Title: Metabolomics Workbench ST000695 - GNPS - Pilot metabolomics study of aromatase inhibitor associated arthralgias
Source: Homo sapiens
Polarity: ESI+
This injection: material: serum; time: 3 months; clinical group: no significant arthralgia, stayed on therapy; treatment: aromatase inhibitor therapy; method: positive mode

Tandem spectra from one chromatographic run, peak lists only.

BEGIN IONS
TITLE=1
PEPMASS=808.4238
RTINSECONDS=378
184.0737 999
185.0766 238
186.0782 77
805.9785 44
END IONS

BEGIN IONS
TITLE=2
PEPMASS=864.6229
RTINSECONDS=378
806.5692 999
864.6230 159
184.0735 102
END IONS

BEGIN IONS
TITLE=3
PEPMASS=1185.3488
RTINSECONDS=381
782.5697 999
806.5647 603
1185.3490 141
804.5510 120
805.5565 107
783.5687 107
758.5656 85
184.0731 67
END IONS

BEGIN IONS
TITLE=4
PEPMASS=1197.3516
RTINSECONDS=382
806.5686 999
782.5783 419
804.5557 304
805.5563 237
1197.3584 194
783.5729 192
807.5620 191
830.5752 180
184.0697 144
782.5496 133
780.5422 101
780.5771 73
828.5407 72
804.5171 64
854.5736 58
829.5618 57
808.5740 57
805.5847 57
END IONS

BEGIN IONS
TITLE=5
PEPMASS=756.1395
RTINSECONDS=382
184.0738 999
733.5480 150
125.0007 62
734.5594 50
185.0739 42
END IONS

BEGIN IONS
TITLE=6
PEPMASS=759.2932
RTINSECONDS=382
184.0728 999
185.0759 183
125.0001 62
757.1373 47
END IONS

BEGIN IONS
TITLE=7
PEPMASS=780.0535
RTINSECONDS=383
759.5728 999
758.5681 759
184.0735 507
760.5752 440
185.0759 53
END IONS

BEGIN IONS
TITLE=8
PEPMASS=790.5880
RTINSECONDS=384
649.5177 999
782.5663 479
184.0729 453
758.5692 115
605.5513 48
732.5495 47
END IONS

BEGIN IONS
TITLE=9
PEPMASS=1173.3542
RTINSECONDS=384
782.5674 999
758.5688 330
806.5687 328
184.0715 94
780.5501 93
1173.3439 87
783.5822 79
804.5383 65
781.5518 58
805.5471 53
759.5655 45
END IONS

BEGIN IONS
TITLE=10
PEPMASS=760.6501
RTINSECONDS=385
184.0732 999
185.0762 560
186.0781 294
758.1323 114
125.0002 52
END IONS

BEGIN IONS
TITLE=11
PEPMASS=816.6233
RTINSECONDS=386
758.5706 999
816.6197 167
184.0736 146
END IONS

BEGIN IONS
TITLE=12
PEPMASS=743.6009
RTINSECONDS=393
743.5997 999
602.5197 698
184.0734 299
601.5151 55
END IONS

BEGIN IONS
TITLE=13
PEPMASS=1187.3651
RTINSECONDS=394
808.5839 999
784.5831 725
758.5708 442
782.5686 387
806.5692 227
785.5868 171
1187.3553 164
184.0731 146
759.5699 134
809.5844 129
797.5927 84
807.5729 80
783.5734 71
796.5815 65
832.5839 59
786.5963 50
746.5720 47
780.5576 45
END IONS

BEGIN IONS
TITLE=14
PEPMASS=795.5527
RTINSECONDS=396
784.5802 999
184.0729 316
786.5880 212
787.5882 188
785.5850 184
747.4920 149
579.5349 144
623.5006 122
788.5927 86
782.5693 52
END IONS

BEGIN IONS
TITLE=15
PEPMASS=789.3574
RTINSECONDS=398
184.0736 999
731.6049 635
186.0784 296
185.0751 271
784.5743 224
730.4799 214
759.5814 176
758.5696 171
772.6076 161
785.5814 142
780.5643 91
785.6174 89
786.5795 87
730.5167 83
772.5790 77
787.5964 73
775.5893 68
187.0801 64
END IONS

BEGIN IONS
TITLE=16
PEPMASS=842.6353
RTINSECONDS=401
784.5836 999
842.6368 146
184.0735 106
END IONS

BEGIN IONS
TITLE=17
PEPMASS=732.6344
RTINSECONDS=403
184.0733 999
185.0764 198
714.5942 49
END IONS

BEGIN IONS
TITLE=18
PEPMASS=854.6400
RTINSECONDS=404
796.5820 999
854.6313 246
184.0727 104
END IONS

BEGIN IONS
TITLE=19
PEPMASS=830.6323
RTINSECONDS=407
772.5843 999
830.6406 197
184.0737 118
771.4906 63
647.4949 52
END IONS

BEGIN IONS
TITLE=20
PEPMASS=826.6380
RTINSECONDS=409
768.5879 999
826.6369 211
184.0728 120
END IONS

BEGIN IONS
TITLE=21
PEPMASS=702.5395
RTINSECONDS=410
702.5349 999
561.5202 207
338.2762 206
337.2736 145
339.2792 120
365.2654 108
364.2625 65
366.2632 41
684.5181 40
279.2637 33
184.0757 33
560.5067 25
462.2881 17
355.0800 14
461.2803 13
281.2751 13
280.2686 12
267.2841 12
END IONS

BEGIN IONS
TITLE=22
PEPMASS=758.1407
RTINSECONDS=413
184.0734 999
END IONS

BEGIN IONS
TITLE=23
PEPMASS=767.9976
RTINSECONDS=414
184.0732 999
760.5820 603
758.5660 501
185.0753 59
757.6242 55
END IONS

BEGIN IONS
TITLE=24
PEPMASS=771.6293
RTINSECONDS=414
184.0735 999
760.5829 600
185.0766 144
723.4893 86
599.4990 56
762.5872 51
763.6015 47
761.5854 42
END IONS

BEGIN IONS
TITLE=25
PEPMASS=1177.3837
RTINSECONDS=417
760.5842 999
810.6015 526
834.5988 382
761.5922 235
1177.3756 230
784.5849 228
782.5688 166
811.5980 153
184.0738 137
783.5731 113
734.5659 97
832.5823 76
833.5825 71
786.6065 71
758.5683 62
808.5742 61
762.5906 51
END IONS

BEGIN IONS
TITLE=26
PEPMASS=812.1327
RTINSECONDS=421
184.0733 999
185.0762 185
125.0000 42
END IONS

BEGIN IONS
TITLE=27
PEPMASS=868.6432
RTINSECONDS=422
810.6009 999
868.6529 163
184.0733 101
END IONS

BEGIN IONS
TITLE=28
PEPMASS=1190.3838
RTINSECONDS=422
810.6006 999
786.6027 923
808.5825 784
760.5845 478
1190.3829 356
811.6058 200
787.6049 175
184.0723 127
809.5871 107
784.5988 81
834.5886 80
761.5905 68
774.6066 67
833.5838 54
749.5201 41
END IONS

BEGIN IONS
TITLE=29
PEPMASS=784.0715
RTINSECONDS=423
184.0732 999
762.5888 65
185.0748 53
END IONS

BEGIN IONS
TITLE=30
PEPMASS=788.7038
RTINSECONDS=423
184.0730 999
185.0762 521
186.0778 237
786.0775 118
125.0001 44
END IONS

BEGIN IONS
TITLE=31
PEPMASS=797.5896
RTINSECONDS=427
184.0731 999
786.6003 905
749.5096 145
788.6080 137
789.6082 119
787.6042 94
625.5124 92
185.0760 90
790.6124 52
656.5570 42
END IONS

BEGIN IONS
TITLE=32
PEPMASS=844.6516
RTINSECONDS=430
786.6003 999
844.6538 148
184.0737 104
END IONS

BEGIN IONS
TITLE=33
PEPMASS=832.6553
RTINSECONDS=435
774.5979 999
773.5093 432
649.5155 392
184.0730 251
810.6014 122
811.6021 118
812.6166 93
813.6186 40
END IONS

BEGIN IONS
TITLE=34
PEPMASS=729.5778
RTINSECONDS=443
338.2766 999
337.2737 926
588.5405 603
392.2908 495
393.2959 436
340.2929 138
339.2876 123
461.2852 74
390.2754 65
307.2984 65
711.5506 61
391.2782 61
460.2835 54
184.0727 54
308.3013 52
587.5366 46
END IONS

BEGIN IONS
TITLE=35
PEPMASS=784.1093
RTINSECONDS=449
762.5986 999
184.0739 616
763.6016 59
761.5836 41
END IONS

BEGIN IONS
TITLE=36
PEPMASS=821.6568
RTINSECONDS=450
763.6018 999
184.0735 216
762.5975 82
END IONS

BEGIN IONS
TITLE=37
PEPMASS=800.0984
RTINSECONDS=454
184.0731 999
788.6135 417
789.6181 318
800.1089 153
752.5297 52
751.5236 46
185.0766 44
627.5322 42
END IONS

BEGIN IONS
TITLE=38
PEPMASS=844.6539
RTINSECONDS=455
786.6022 999
184.0734 108
END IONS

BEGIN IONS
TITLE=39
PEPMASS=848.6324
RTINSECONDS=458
790.6215 999
184.0732 478
789.6170 125
END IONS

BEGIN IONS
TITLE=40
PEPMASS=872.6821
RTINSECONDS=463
814.6308 999
184.0725 100
END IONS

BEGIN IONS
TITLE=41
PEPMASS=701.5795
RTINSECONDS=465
701.5811 999
59.0630 152
184.0737 31
699.3247 18
616.5056 14
END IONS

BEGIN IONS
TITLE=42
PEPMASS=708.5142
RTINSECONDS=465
708.5114 999
663.4540 641
607.3925 353
667.2432 244
551.3314 209
495.2650 181
439.2031 43
651.1987 37
END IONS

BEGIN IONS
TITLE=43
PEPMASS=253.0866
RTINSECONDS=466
195.0366 999
116.9680 546
59.0631 361
134.9783 62
END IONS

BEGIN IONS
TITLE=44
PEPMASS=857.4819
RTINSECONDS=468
799.6667 999
857.4831 480
184.0733 213
195.0357 210
END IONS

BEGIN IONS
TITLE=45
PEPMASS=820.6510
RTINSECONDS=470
762.5980 999
184.0736 216
761.5416 63
END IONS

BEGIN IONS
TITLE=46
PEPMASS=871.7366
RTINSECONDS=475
813.6823 999
184.0735 171
871.7333 140
END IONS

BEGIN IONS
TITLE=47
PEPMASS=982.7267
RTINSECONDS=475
788.6673 999
787.6646 127
184.0733 118
END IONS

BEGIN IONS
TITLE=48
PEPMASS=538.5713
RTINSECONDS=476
538.5651 999
59.0630 253
281.0455 154
195.0369 37
521.4941 33
209.2032 31
521.5183 16
521.5377 16
END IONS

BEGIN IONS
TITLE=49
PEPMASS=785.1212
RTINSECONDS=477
766.6538 999
604.6009 485
264.2686 338
586.5954 150
184.0728 123
622.6137 63
767.6625 56
END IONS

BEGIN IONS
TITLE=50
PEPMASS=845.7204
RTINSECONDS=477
787.6672 999
845.7198 162
184.0733 161
END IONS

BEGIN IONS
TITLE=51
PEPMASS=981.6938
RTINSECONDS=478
787.6669 999
981.6974 202
184.0732 124
END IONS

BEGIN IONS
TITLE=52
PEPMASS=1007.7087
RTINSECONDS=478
813.6823 999
1007.7108 212
184.0736 116
END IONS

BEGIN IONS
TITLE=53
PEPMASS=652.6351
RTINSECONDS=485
652.6346 999
59.0629 121
617.5425 30
547.4697 29
576.5759 25
355.2825 24
407.3163 23
355.3224 16
634.6051 16
435.3519 11
381.2874 10
575.4816 10
617.5187 8
379.2766 8
195.0415 7
264.2682 7
575.5207 6
236.2400 6
END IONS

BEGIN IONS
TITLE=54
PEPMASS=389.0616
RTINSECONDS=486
195.0362 999
116.9679 241
371.0554 180
389.0656 66
END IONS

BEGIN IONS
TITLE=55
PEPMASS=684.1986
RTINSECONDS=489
684.1981 999
429.0907 217
355.0698 147
341.0189 134
221.0845 44
281.0489 27
267.0041 23
147.0672 22
359.0355 22
359.0221 22
400.9877 22
225.0449 18
295.1038 10
73.0492 10
END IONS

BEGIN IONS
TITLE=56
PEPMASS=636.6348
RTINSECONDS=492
636.6384 999
601.5173 252
618.6114 164
59.0624 155
337.2779 128
618.6404 119
339.2870 110
554.4545 70
618.5790 60
578.5942 58
264.2635 52
556.4416 47
619.5269 32
619.5472 30
600.6088 29
END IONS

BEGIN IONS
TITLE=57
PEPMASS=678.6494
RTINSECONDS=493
678.6519 999
59.0631 112
620.5804 43
407.3178 43
573.4749 32
381.3070 29
579.5869 29
262.2552 29
661.4891 22
602.6009 14
602.5629 13
643.5195 12
379.2847 10
660.6110 9
660.6473 9
620.6297 9
603.6044 8
END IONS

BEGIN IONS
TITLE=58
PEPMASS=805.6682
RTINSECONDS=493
184.0730 999
801.6756 652
185.0766 394
787.6472 291
186.0743 244
747.6151 234
622.4706 154
803.1277 129
764.5773 121
622.4909 107
787.6672 101
787.6827 96
786.6099 96
746.4747 94
626.5914 86
643.5111 82
640.6073 82
640.5725 72
END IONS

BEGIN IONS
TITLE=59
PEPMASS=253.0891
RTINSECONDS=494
195.0364 999
116.9686 667
59.0630 385
253.0905 115
134.9799 52
END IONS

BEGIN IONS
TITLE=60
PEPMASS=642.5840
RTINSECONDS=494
642.5806 999
624.6063 214
622.6571 40
607.5469 40
436.1088 34
END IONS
